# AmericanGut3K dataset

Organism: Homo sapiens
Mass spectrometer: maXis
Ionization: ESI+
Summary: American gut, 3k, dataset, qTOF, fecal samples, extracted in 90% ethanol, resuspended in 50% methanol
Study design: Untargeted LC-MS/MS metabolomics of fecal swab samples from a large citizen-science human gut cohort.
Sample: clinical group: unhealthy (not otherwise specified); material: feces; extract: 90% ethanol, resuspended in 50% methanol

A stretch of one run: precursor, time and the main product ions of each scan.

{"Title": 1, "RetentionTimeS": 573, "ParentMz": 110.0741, "peaks": [[106.012, 100]]}

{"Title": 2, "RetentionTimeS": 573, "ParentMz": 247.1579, "peaks": [[124.086, 100], [206.138, 12], [80.949, 7], [189.109, 7], [186.990, 4], [125.084, 4], [207.119, 4], [107.059, 4], [203.081, 4], [124.056, 4], [207.148, 3], [113.152, 3]]}

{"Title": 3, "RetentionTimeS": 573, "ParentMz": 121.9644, "peaks": [[93.067, 100]]}

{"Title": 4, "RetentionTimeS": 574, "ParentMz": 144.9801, "peaks": [[121.964, 100], [131.961, 38], [144.978, 24], [104.041, 13], [129.027, 10], [85.036, 4]]}

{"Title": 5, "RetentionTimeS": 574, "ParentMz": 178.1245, "peaks": [[178.122, 100], [119.048, 25], [91.052, 12], [109.073, 7], [124.101, 7], [93.068, 6], [138.063, 5], [121.096, 5], [138.102, 5], [108.074, 5], [136.100, 4]]}

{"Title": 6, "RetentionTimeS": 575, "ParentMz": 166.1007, "peaks": [[124.085, 100], [125.069, 8], [148.086, 5], [84.043, 4], [151.010, 2], [85.039, 2], [93.067, 2], [149.081, 2], [83.061, 2], [95.072, 2], [124.057, 2], [81.042, 2], [149.105, 1], [150.110, 1]]}

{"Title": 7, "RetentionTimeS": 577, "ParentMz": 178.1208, "peaks": [[178.122, 100], [119.047, 13], [91.054, 11], [160.090, 6], [139.122, 5], [135.091, 5], [136.076, 5], [137.099, 5], [136.052, 3]]}

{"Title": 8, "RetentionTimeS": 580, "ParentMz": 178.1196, "peaks": [[178.122, 100], [119.048, 18], [134.071, 5], [109.075, 5], [176.120, 5], [149.055, 5], [162.052, 5], [120.083, 4], [150.065, 4], [162.104, 4]]}

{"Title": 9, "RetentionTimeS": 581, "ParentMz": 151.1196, "peaks": [[151.123, 100], [109.074, 42], [110.075, 28], [110.048, 20], [82.943, 17]]}

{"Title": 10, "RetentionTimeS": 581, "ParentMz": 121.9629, "peaks": [[122.064, 100], [122.098, 93], [121.964, 66], [121.860, 28]]}

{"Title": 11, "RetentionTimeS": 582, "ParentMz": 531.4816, "peaks": [[531.485, 100], [226.950, 13], [90.974, 13], [158.965, 10], [529.383, 9], [529.312, 8], [283.181, 7], [156.983, 6], [351.069, 6], [278.118, 6], [191.013, 5], [184.910, 5], [247.208, 5], [261.042, 5]]}

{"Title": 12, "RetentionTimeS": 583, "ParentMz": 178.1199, "peaks": [[178.122, 100], [91.053, 11], [119.051, 11], [121.061, 10], [135.054, 7], [161.108, 4]]}
